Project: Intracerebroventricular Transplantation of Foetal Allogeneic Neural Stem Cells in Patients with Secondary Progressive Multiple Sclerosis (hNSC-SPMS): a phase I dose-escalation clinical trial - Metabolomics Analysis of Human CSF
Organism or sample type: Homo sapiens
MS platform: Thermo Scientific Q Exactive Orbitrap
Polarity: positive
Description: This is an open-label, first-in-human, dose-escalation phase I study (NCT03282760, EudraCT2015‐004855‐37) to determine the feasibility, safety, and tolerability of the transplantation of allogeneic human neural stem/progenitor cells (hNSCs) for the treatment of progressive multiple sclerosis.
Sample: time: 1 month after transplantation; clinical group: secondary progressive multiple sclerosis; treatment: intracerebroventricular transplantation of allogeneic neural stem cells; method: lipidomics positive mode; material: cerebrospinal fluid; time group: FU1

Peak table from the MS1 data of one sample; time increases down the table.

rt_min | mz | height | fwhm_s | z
2.07 | 392.1096 | 9.3e4 | 6 | -
2.07 | 496.4204 | 8.1e4 | 6 | -
2.07 | 227.1057 | 4.8e4 | 9 | -
2.09 | 387.3099 | 2.5e5 | 9 | -
2.09 | 341.3052 | 1.1e5 | 20 | -
2.09 | 542.1022 | 8.9e4 | 6 | -
2.09 | 269.2110 | 6.3e4 | 54 | -
2.09 | 253.0165 | 5.8e4 | 12 | -
2.11 | 674.4617 | 2.2e5 | 4 | -
2.11 | 191.0003 | 6.7e4 | 11 | -
2.14 | 724.4084 | 2.5e5 | 6 | -
2.14 | 412.3885 | 2.0e5 | 9 | -
2.14 | 779.2119 | 1.5e5 | 5 | -
2.14 | 319.2995 | 1.1e5 | 7 | -
2.14 | 819.2367 | 1.1e5 | 10 | 1
2.14 | 370.3558 | 8.0e4 | 7 | -
2.16 | 536.1656 | 3.0e5 | 7 | -
2.16 | 581.1147 | 2.9e5 | 12 | -
2.16 | 610.2384 | 1.9e5 | 11 | 1
2.16 | 551.1652 | 1.8e5 | 5 | 1
2.16 | 268.9959 | 1.6e5 | 7 | -
2.16 | 266.9894 | 1.6e5 | 6 | -
2.16 | 288.0785 | 1.5e5 | 4 | -
2.16 | 554.8181 | 1.4e5 | 9 | -
2.16 | 619.1401 | 1.3e5 | 9 | -
2.16 | 594.0678 | 1.2e5 | 6 | -
2.16 | 242.0785 | 9.0e4 | 21 | -
2.16 | 261.1481 | 7.6e4 | 12 | -
2.16 | 239.1483 | 5.1e4 | 11 | -
2.18 | 449.3358 | 3.1e5 | 7 | 1
2.18 | 281.0425 | 3.0e5 | 14 | -
2.18 | 371.3032 | 3.0e5 | 10 | -
2.18 | 554.5447 | 2.0e5 | 10 | -
2.18 | 612.2164 | 1.8e5 | 6 | -
2.18 | 376.3172 | 1.7e5 | 7 | -
2.18 | 563.1651 | 1.6e5 | 9 | -
2.18 | 267.9981 | 1.5e5 | 6 | -
2.18 | 653.0902 | 1.2e5 | 9 | -
2.18 | 283.0545 | 7.2e4 | 6 | -
2.18 | 262.1495 | 6.8e4 | 10 | -
2.20 | 371.3152 | 3.1e5 | 10 | -
2.20 | 475.0027 | 3.0e5 | 6 | -
2.20 | 613.1451 | 3.0e5 | 7 | -
2.20 | 655.1938 | 2.9e5 | 6 | 1
2.20 | 507.0652 | 1.6e5 | 9 | -
2.20 | 583.1112 | 1.2e5 | 11 | -
2.20 | 564.0749 | 1.1e5 | 5 | -
2.20 | 507.0837 | 8.9e4 | 9 | -
2.20 | 345.0672 | 8.1e4 | 15 | -
2.20 | 203.0761 | 6.2e4 | 9 | -
2.22 | 265.2523 | 1.3e5 | 21 | -
2.22 | 586.2038 | 1.2e5 | 11 | -
2.24 | 667.1764 | 3.2e5 | 5 | -
2.24 | 724.1432 | 3.0e5 | 5 | 1
2.24 | 730.2438 | 3.0e5 | 5 | 1
2.24 | 685.1857 | 2.5e5 | 4 | 1
2.26 | 644.1884 | 1.5e5 | 7 | -
2.26 | 597.1147 | 1.0e5 | 39 | -
2.26 | 489.0547 | 8.6e4 | 18 | -
2.28 | 238.0779 | 3.2e5 | 5 | -
2.28 | 239.0759 | 2.5e5 | 5 | -
2.28 | 181.0710 | 2.2e5 | 6 | -
2.28 | 360.3237 | 2.0e5 | 5 | -
2.28 | 545.0798 | 1.7e5 | 7 | -
2.28 | 526.0951 | 1.3e5 | 14 | -
2.28 | 163.0603 | 9.7e4 | 9 | -
2.28 | 711.1453 | 9.6e4 | 9 | -
2.30 | 228.1595 | 7.1e4 | 69 | -
2.30 | 146.1176 | 4.7e4 | 66 | -
2.32 | 948.2351 | 2.7e5 | 5 | 1
2.32 | 382.0437 | 2.4e5 | 7 | -
2.32 | 507.1567 | 2.3e5 | 6 | -
2.32 | 419.0851 | 2.1e5 | 6 | 1
2.32 | 344.9764 | 1.9e5 | 6 | -
2.32 | 567.1177 | 1.6e5 | 7 | -
2.32 | 324.9862 | 1.2e5 | 10 | -
2.32 | 433.0837 | 1.2e5 | 12 | -
2.32 | 616.1204 | 1.2e5 | 6 | -
2.32 | 343.0138 | 9.5e4 | 9 | -
2.32 | 342.9973 | 6.7e4 | 10 | -
2.32 | 599.1130 | 6.1e4 | 9 | -
2.32 | 187.1442 | 5.7e4 | 79 | -
2.34 | 326.9641 | 3.1e5 | 7 | -
2.34 | 561.0983 | 2.5e5 | 7 | 1
2.34 | 547.1176 | 2.5e5 | 6 | 1
2.34 | 360.0273 | 2.4e5 | 7 | -
2.34 | 947.2346 | 2.3e5 | 5 | -
2.34 | 462.1469 | 2.2e5 | 12 | -
2.34 | 695.0939 | 2.1e5 | 9 | 1
2.34 | 491.1252 | 1.9e5 | 7 | -
2.34 | 627.1611 | 1.8e5 | 6 | -
2.34 | 361.0247 | 1.7e5 | 9 | -
2.34 | 475.1852 | 1.7e5 | 6 | -
2.34 | 433.0483 | 1.5e5 | 6 | -
2.34 | 655.1027 | 1.2e5 | 9 | -
2.34 | 586.1497 | 8.0e4 | 9 | -
2.34 | 361.0070 | 7.4e4 | 7 | -
2.34 | 583.0814 | 7.3e4 | 7 | -
2.34 | 444.3796 | 6.1e4 | 6 | -
2.34 | 341.0025 | 5.1e4 | 10 | -
